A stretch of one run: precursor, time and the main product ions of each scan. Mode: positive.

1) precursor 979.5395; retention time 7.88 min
mz,intensity
331.2221,1
347.0933,1
359.2524,1
365.0983,1
405.1335,1
515.2548,1
543.2817,1
677.3105,11
678.3191,4
679.3239,1
705.3444,8
706.3428,4
707.3438,1
817.4913,2
818.4880,1
979.5372,100

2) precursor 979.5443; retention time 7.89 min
mz,intensity
129.0569,1
159.1161,1
331.2242,1
332.2306,1
347.0969,1
359.2529,1
405.1334,2
515.2563,1
516.2633,1
677.2372,1
677.3156,12
678.3146,4
679.3126,1
705.3454,8
706.3480,4
707.3564,1
817.4847,2
818.4879,1
979.5379,100

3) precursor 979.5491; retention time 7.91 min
mz,intensity
97.0252,2
103.0359,1
107.0896,1
109.1026,2
119.0653,2
141.0790,1
150.1350,2
161.1329,2
162.0980,1
171.0983,1
219.1828,1
286.9024,1
332.2273,2
347.0838,2
359.2573,2
360.2621,2
365.1150,2
387.2499,1
405.1451,4
414.2961,1
417.3311,1
515.2662,3
543.2905,1
544.2917,1
544.3352,1
677.3201,11
678.2632,1
678.3187,8
679.3345,2
705.2696,2
705.3512,13
706.3594,9
707.3678,1
817.5070,4
818.4929,4
979.5519,100

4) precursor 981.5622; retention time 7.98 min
mz,intensity
105.0741,2
119.0882,2
131.0859,3
172.1164,2
176.1615,2
178.9014,2
185.1342,2
192.0648,2
225.1743,2
258.0781,2
304.2332,2
319.2484,2
333.2375,4
334.2448,6
347.0936,2
359.2661,2
365.1109,2
414.9124,2
437.2039,2
441.0503,2
459.1471,2
517.2660,2
543.2990,2
544.2913,2
677.3008,5
679.3335,14
680.3300,6
705.3594,9
706.3495,5
707.2927,2
707.3402,2
819.4999,4
820.5115,2
979.5505,10
981.5602,100

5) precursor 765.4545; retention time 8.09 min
mz,intensity
94.9144,2
106.0705,3
115.0355,2
117.0574,4
119.0838,4
129.0397,3
145.1021,2
157.0520,2
184.0416,2
184.0748,13
185.0811,2
203.0625,2
204.0608,2
205.1842,3
229.1944,3
243.0860,6
259.0484,2
259.1597,3
284.8113,2
294.1764,2
303.2111,2
307.2279,5
308.1981,2
326.7957,2
363.2855,2
402.6719,2
416.7020,2
489.2441,4
491.2612,24
492.2552,7
493.2811,2
515.2628,24
516.2598,8
517.2507,2
748.5092,2
765.4567,100

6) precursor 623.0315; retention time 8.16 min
mz,intensity
125.9919,4
245.9359,3
247.9342,3
269.9351,4
287.9501,4
289.9425,11
290.9272,5
291.9376,7
292.9252,5
329.9606,4
331.9538,14
333.9514,5
349.9648,4
351.9588,14
352.9404,4
353.9539,5
373.9641,7
391.9756,5
393.9707,30
395.9688,5
411.9756,5
413.9766,20
415.9704,14
416.9588,5
455.9862,23
456.9911,3
457.9832,9
475.9955,26
477.9901,40
478.9804,4
540.0059,100
541.0089,13
558.0193,28
559.0233,5
623.0333,83

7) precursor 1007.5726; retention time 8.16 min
mz,intensity
175.1115,6
237.1174,5
241.1904,4
267.2199,4
284.8160,5
294.2118,4
343.1331,4
356.0602,5
360.2648,9
377.0504,4
378.2761,5
462.6839,5
541.6483,6
679.3403,4
705.3358,13
705.3606,14
706.3510,15
845.5326,5
1007.5719,100

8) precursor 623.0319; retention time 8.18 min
mz,intensity
168.0011,4
204.9729,4
247.9303,3
267.9392,3
269.9363,4
287.9489,5
289.9429,8
290.9259,6
291.9404,4
292.9194,4
309.9440,4
329.9584,6
331.9531,14
333.9468,6
349.9646,5
351.9591,10
352.9446,5
353.9546,6
373.9673,5
393.9683,26
395.9673,5
411.9789,3
413.9756,19
414.9673,4
415.9705,19
416.9566,4
455.9870,20
457.9867,9
475.9923,27
477.9905,45
478.9915,5
540.0060,100
541.0091,16
558.0193,38
559.0200,6
623.0334,92

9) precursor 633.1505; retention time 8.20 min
mz,intensity
218.1076,1
223.0626,13
224.0638,3
225.0518,8
226.0528,3
227.0411,5
228.0381,1
267.0085,1
268.9907,2
285.0109,8
286.0124,3
287.0040,9
288.0023,1
289.0054,2
298.0882,2
299.0594,11
300.0590,5
301.0606,11
302.0569,4
304.0133,1
305.0230,1
342.0310,1
355.0698,7
356.0244,1
356.0699,10
357.0681,16
358.0659,7
359.0387,3
361.0229,5
362.0232,1
363.0232,1
373.1022,2
374.0895,1
375.0856,2
431.0862,3
633.1498,100

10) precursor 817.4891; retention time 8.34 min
mz,intensity
95.0891,2
104.1100,1
105.0742,1
107.0528,1
107.0844,1
119.0859,1
126.0700,1
129.0552,1
133.1021,1
143.0820,1
145.0433,1
145.0977,1
161.1317,1
175.1482,2
184.0704,2
185.0419,1
201.1622,2
215.1757,1
229.1583,1
241.0352,1
243.0856,3
244.0852,1
325.2147,1
360.2676,1
446.1237,1
479.1407,1
493.2948,2
515.2615,27
516.2618,8
517.2825,1
521.3184,2
543.2952,25
544.2971,9
545.3017,3
773.5297,1
817.4893,100

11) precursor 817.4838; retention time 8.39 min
mz,intensity
101.0204,2
110.0967,2
117.0732,2
119.0829,3
131.0872,3
133.0991,3
143.0881,2
159.1101,4
167.0404,2
175.1165,2
175.1515,2
182.0430,2
184.0730,2
185.0448,6
190.9022,3
201.1313,2
216.1424,3
216.9133,2
243.0797,10
325.2047,2
331.2206,2
344.7762,2
359.2610,2
360.2591,2
413.2646,2
414.2690,2
417.2785,2
427.2466,2
515.2587,29
516.2612,14
517.2631,3
517.2874,3
543.2842,24
544.2913,8
545.3085,2
817.4893,100

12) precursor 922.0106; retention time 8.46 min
mz,intensity
157.0945,5
163.9097,4
184.0697,5
185.8853,4
191.9056,5
242.0087,4
284.8194,5
291.1575,4
371.1627,5
426.1655,4
434.0608,5
440.1181,5
478.1273,4
502.8448,4
542.2278,4
655.3994,4
922.0204,100

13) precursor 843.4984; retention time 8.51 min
mz,intensity
123.1201,2
133.1028,2
160.1058,3
163.0731,2
169.0954,2
183.1226,3
184.0741,8
185.0408,3
190.9027,3
195.1381,2
197.1487,3
243.0821,6
243.1758,2
246.9426,2
254.0467,2
390.2375,2
453.3774,2
455.1443,3
493.2883,4
515.2019,3
515.2635,44
516.2695,10
541.2928,3
569.3116,33
570.3177,11
843.5054,100

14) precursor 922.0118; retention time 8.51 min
mz,intensity
147.0660,6
151.0583,6
227.1024,5
254.8311,5
283.9960,5
284.8121,7
286.8053,10
332.9450,5
341.9191,7
358.8206,5
400.7385,5
515.2841,6
522.8326,5
580.2145,5
922.0139,100

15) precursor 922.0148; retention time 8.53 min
mz,intensity
149.0368,5
175.1534,4
193.0293,5
268.0111,5
285.8264,6
356.7928,4
375.1484,6
446.7045,5
515.4446,4
544.2040,4
588.7780,5
609.8118,5
867.5652,5
922.0192,100

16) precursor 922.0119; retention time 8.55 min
mz,intensity
156.1083,7
190.9032,8
216.0982,8
284.7637,7
284.8106,9
291.0040,6
301.2788,6
318.7767,7
357.3112,5
365.3107,5
419.1150,5
444.7926,7
456.1620,6
559.3477,6
562.2556,11
738.9911,5
922.0193,100

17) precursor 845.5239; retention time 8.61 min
mz,intensity
95.0388,2
104.1086,2
107.9664,2
119.0885,2
127.0403,2
133.0934,2
149.1320,3
175.1478,3
176.1524,2
185.0438,2
185.0717,3
186.8909,2
190.9043,4
205.1537,2
211.1520,2
231.0606,2
258.1934,3
285.8183,3
333.2566,2
334.2419,2
340.7744,2
351.2335,2
353.1937,2
382.2536,2
388.3202,2
517.2771,15
518.2180,2
518.2855,5
542.4224,2
543.2905,40
544.2966,14
545.2946,3
569.3101,5
570.3223,3
683.4855,2
845.5205,100

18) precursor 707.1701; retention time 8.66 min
mz,intensity
96.0524,2
112.0740,2
124.0899,2
141.0815,2
150.0462,4
151.0398,2
167.0550,3
191.0625,2
205.1155,2
223.0667,3
224.0658,2
225.0469,5
226.0598,3
285.0117,6
286.0137,3
287.0126,5
299.0590,6
300.0668,3
301.0565,7
303.0854,3
355.0367,3
355.0707,8
356.0700,7
357.0641,11
358.0648,3
359.0241,4
359.0624,5
360.0309,9
361.0171,4
362.0341,2
373.0855,3
374.0818,3
376.0774,2
381.1132,2
431.0807,4
707.1688,100

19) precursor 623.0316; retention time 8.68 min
mz,intensity
125.9920,4
269.9378,6
274.9304,4
287.9456,6
289.9442,9
290.9259,5
291.9370,5
311.9468,4
329.9536,5
331.9527,13
351.9603,9
353.9550,5
373.9581,5
391.9739,4
393.9682,25
395.9654,4
413.9751,18
415.9710,15
455.9841,24
457.9833,5
475.9940,20
477.9878,43
478.9885,4
494.0031,3
540.0045,100
541.0057,12
558.0156,34
559.0149,4
623.0318,91

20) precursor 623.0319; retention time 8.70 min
mz,intensity
269.9361,5
274.9350,4
287.9492,4
289.9420,6
290.9297,4
291.9405,5
292.9174,4
309.9534,4
311.9471,4
331.9518,9
333.9475,5
349.9613,5
351.9585,9
353.9520,4
373.9634,5
393.9679,26
395.9624,4
411.9843,3
413.9758,13
415.9715,13
455.9847,22
457.9805,5
475.9931,24
477.9879,37
478.9843,5
540.0053,100
541.0099,14
558.0172,26
559.0192,5
623.0325,85

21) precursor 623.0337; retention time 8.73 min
mz,intensity
125.9909,4
204.9747,4
247.9331,4
269.9369,6
287.9450,4
289.9416,6
290.9250,8
311.9441,4
329.9556,5
331.9518,14
333.9482,4
349.9645,4
351.9567,11
352.9467,4
353.9564,5
373.9602,6
393.9689,20
395.9648,5
411.9795,4
413.9755,13
415.9725,17
416.9540,5
455.9864,23
457.9818,5
475.9935,22
477.9866,46
478.9794,4
540.0053,100
541.0076,12
558.0162,34
559.0195,5
623.0311,89

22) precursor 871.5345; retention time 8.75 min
mz,intensity
97.0297,7
101.0224,5
104.1096,6
119.0916,5
121.0980,6
133.0959,4
137.0605,5
151.0821,5
176.0762,5
179.0667,5
184.0642,9
195.0975,4
201.1663,5
219.9471,6
243.0880,7
246.8304,6
264.9897,4
285.1269,5
294.2245,4
337.1255,4
360.7958,5
385.2703,7
411.0006,4
440.7780,5
481.1380,4
543.2927,34
544.2889,13
545.2855,4
566.1295,4
569.3106,44
570.3126,12
605.1706,4
697.4797,5
715.3387,4
871.5351,100

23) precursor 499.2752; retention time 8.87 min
mz,intensity
118.9719,4
193.0800,3
211.0923,3
214.1303,3
239.0575,3
497.3943,9
499.2730,100

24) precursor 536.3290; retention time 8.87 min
mz,intensity
177.0112,3
253.0398,94
254.0424,11
271.0521,4
281.2865,2
282.2773,9
294.0673,2
309.1023,100
310.1037,22
327.1144,9
365.1140,5
365.1641,89
366.1664,20
367.1750,2
383.1692,4
421.2254,8
477.2762,2
497.2724,3
499.2669,6

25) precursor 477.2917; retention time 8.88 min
mz,intensity
119.0856,2
147.1170,8
153.0687,2
177.0090,3
253.0412,100
254.0471,13
271.0512,6
307.1111,3
309.1050,43
310.1104,7
365.1649,18
366.1700,4

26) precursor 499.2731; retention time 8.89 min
mz,intensity
163.0097,3
169.1746,5
179.0678,4
184.0450,3
227.2041,3
293.1130,3
407.2969,4
408.2330,4
497.2519,4
497.3979,100

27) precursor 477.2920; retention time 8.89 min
mz,intensity
95.0914,4
105.0654,3
107.0830,4
113.0975,3
122.0290,4
124.0438,4
147.1073,4
147.1228,5
150.1283,3
151.1539,5
163.1528,5
165.1657,4
172.0168,4
177.0086,10
177.0493,3
191.1752,8
193.1497,4
207.1012,5
219.1676,4
251.0508,7
253.0416,100
253.1056,3
254.0448,17
255.0486,10
269.2321,4
271.0524,6
306.8209,3
309.1036,50
310.1054,5
365.1674,20
366.1709,4
404.2784,5

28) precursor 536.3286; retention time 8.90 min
mz,intensity
109.0917,5
124.0894,4
139.1106,5
139.1358,6
186.9033,4
231.2077,6
253.0431,81
254.0443,9
255.0437,8
269.2521,6
271.0567,9
281.2857,9
282.2791,62
283.2842,14
294.0623,7
296.2363,4
299.3043,9
300.0076,5
309.1057,100
310.0909,4
310.3176,4
328.1179,4
336.8055,5
354.8020,4
365.1133,6
365.1667,73
366.1702,20
367.1829,7
381.7991,7
396.3831,5
421.2349,12
422.2343,8
426.7929,4
448.0452,5
499.2748,15
517.3089,4

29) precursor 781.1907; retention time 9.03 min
mz,intensity
107.9733,2
147.0665,2
167.0581,3
184.0711,2
195.0009,3
223.0629,6
224.0635,5
225.0455,7
227.0405,3
241.0921,2
283.0400,2
285.0098,3
287.0080,4
288.0015,2
299.0598,8
300.0676,5
301.0561,3
302.0557,3
342.0127,2
355.0699,20
356.0676,10
357.0679,11
358.0627,3
359.0237,5
360.0308,5
361.0254,6
362.0224,3
371.0979,3
372.1007,4
373.0999,2
375.0711,2
429.0786,3
430.0884,4
431.0779,2
447.1238,2
781.1879,100

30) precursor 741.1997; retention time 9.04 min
mz,intensity
147.0647,4
149.0443,12
167.0555,36
168.0529,5
169.0520,3
221.0839,8
225.0414,22
226.0420,8
239.0949,37
240.0919,7
241.0902,4
281.0509,11
282.0506,3
283.0513,3
285.0069,12
286.0132,3
287.0081,4
299.0603,100
300.0622,19
301.0598,8
326.9647,2
341.0142,9
342.0176,4
343.0087,2
344.9763,17
346.9727,4
355.0625,9
356.0654,5
359.0266,48
360.0247,20
361.0243,6
415.0352,19
416.0324,6
417.0343,3
429.0846,6
503.0994,3

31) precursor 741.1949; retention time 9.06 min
mz,intensity
147.0680,4
149.0441,13
167.0513,35
168.0610,4
176.1309,4
190.9014,6
221.0843,6
223.0657,5
225.0384,20
239.0690,3
239.0977,37
240.0950,8
266.9996,4
281.0504,21
283.0356,4
285.0116,8
285.8153,5
288.1603,4
299.0132,6
299.0605,100
300.0600,25
301.0609,10
302.0634,4
326.9633,5
341.0087,4
342.9892,4
344.9767,9
355.0693,9
359.0232,46
359.9972,5
360.0349,6
361.0212,12
415.0331,7
429.0841,4
647.2742,4
703.4245,4

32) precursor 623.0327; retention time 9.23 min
mz,intensity
125.9914,5
245.9339,4
269.9346,4
274.9322,3
287.9487,4
289.9425,6
290.9247,4
291.9377,4
292.9278,3
309.9479,3
311.9426,3
329.9583,4
331.9547,12
332.9416,3
333.9452,6
349.9654,4
351.9579,13
352.9425,4
353.9509,6
393.9690,23
395.9674,6
413.9736,15
415.9717,18
416.9553,5
455.9863,20
457.9809,8
475.9912,22
477.9876,45
478.9875,6
540.0056,100
541.0078,13
558.0190,26
559.0162,5
623.0310,74

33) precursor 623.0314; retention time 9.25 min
mz,intensity
204.9742,4
247.9322,4
267.9413,4
269.9336,6
287.9472,5
289.9434,9
291.9384,5
292.9205,5
309.9484,4
311.9457,7
329.9541,6
331.9515,17
333.9505,7
349.9639,4
351.9572,10
352.9400,5
353.9545,7
373.9671,5
391.9775,5
393.9671,27
395.9672,4
411.9785,4
413.9725,13
415.9706,17
416.9578,4
455.9898,26
457.9822,7
475.9918,29
476.9976,6
477.9895,45
540.0067,100
541.0079,10
558.0154,35
559.0218,4
602.0226,4
623.0329,91

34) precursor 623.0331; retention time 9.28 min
mz,intensity
125.9918,6
269.9330,4
287.9453,7
289.9416,9
290.9319,6
291.9415,6
309.9492,4
311.9488,4
329.9600,4
331.9536,12
332.9433,4
333.9456,4
349.9653,4
351.9601,11
352.9458,5
353.9523,8
354.9381,4
371.9695,4
373.9631,6
393.9708,25
394.9694,4
395.9705,4
413.9756,16
415.9705,18
416.9546,4
455.9883,21
457.9795,9
475.9953,22
477.9881,45
478.9814,4
495.9969,4
540.0060,100
541.0063,11
558.0173,44
559.0272,5
623.0329,95

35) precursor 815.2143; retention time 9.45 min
mz,intensity
132.0992,6
149.0430,11
150.0418,5
151.0779,6
167.0550,100
169.0510,7
190.9022,8
207.0304,10
221.0809,25
225.0415,33
239.0944,55
240.0908,18
241.0920,7
281.0503,28
285.0090,39
286.0099,9
299.0581,96
300.0592,25
301.0344,8
301.0604,20
344.9771,26
355.0651,93
356.0675,30
357.0549,25
358.0693,11
359.0254,43
360.0280,19
361.0163,16
373.0769,13
375.0792,9
400.9818,9
415.0299,19
416.0319,12
417.0312,13
419.0000,8
420.9788,9

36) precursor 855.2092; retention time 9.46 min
mz,intensity
180.8732,5
185.0772,3
190.9046,8
223.0637,21
225.0464,6
237.1075,3
267.1171,3
285.0082,12
286.0050,7
287.0074,8
288.0129,3
299.0606,17
300.0595,19
301.0543,12
305.0127,3
314.9612,3
342.0200,4
355.0682,32
356.0696,18
357.0174,4
357.0635,27
358.0653,10
358.9973,3
359.0343,11
360.0319,6
360.9932,6
361.0253,11
371.0964,6
372.1034,8
373.1003,8
376.0839,3
417.1199,3
430.0883,6
431.0937,6
522.9819,3
855.2045,100

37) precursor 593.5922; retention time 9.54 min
mz,intensity
119.0863,5
162.9915,5
177.1632,4
190.9072,6
197.0856,5
207.0670,4
221.2077,5
282.2814,10
293.0845,4
309.3280,21
310.3090,100
310.3679,7
311.3145,39
327.3386,21
328.3238,5
425.3079,5
523.2697,4
591.3135,6

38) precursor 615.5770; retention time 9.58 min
mz,intensity
124.0862,3
130.0606,5
146.9089,4
147.0385,3
190.9044,3
215.0898,3
263.1190,3
272.0322,4
279.1259,4
291.0398,3
310.3268,4
323.1155,3
323.2789,3
451.1841,4
559.5513,3
615.5777,100

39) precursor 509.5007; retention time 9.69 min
mz,intensity
125.1307,6
132.0640,8
171.0068,7
176.0371,8
207.0818,6
208.8983,6
223.0585,7
226.1878,6
226.2274,12
244.8391,8
253.2571,13
254.2142,13
254.2467,88
255.2577,14
263.0755,6
271.2722,21
274.7959,6
281.2957,5
282.2768,100
283.2960,10
287.1743,7
310.3109,26
354.8003,6
381.7957,5

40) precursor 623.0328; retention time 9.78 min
mz,intensity
125.9898,6
204.9695,5
243.9390,5
266.9304,5
269.9371,4
285.9506,4
289.9402,10
290.9281,8
291.9363,8
311.9517,6
331.9604,11
334.9379,6
351.9617,11
353.9583,7
354.9398,4
373.9743,4
391.9713,4
393.9731,27
395.9657,5
411.9836,4
413.9783,15
414.9572,6
415.9714,16
434.9621,4
455.9879,33
457.9862,9
475.9890,37
477.9906,53
479.0045,5
539.9509,7
540.0060,100
541.0147,6
558.0168,43
559.0353,5
602.0233,7
623.0347,99

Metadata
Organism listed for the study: Coral
Instrument: Q Exactive
Study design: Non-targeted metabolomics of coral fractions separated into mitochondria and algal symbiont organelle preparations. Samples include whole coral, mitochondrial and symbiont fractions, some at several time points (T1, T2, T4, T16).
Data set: Coral Organelles
MassIVE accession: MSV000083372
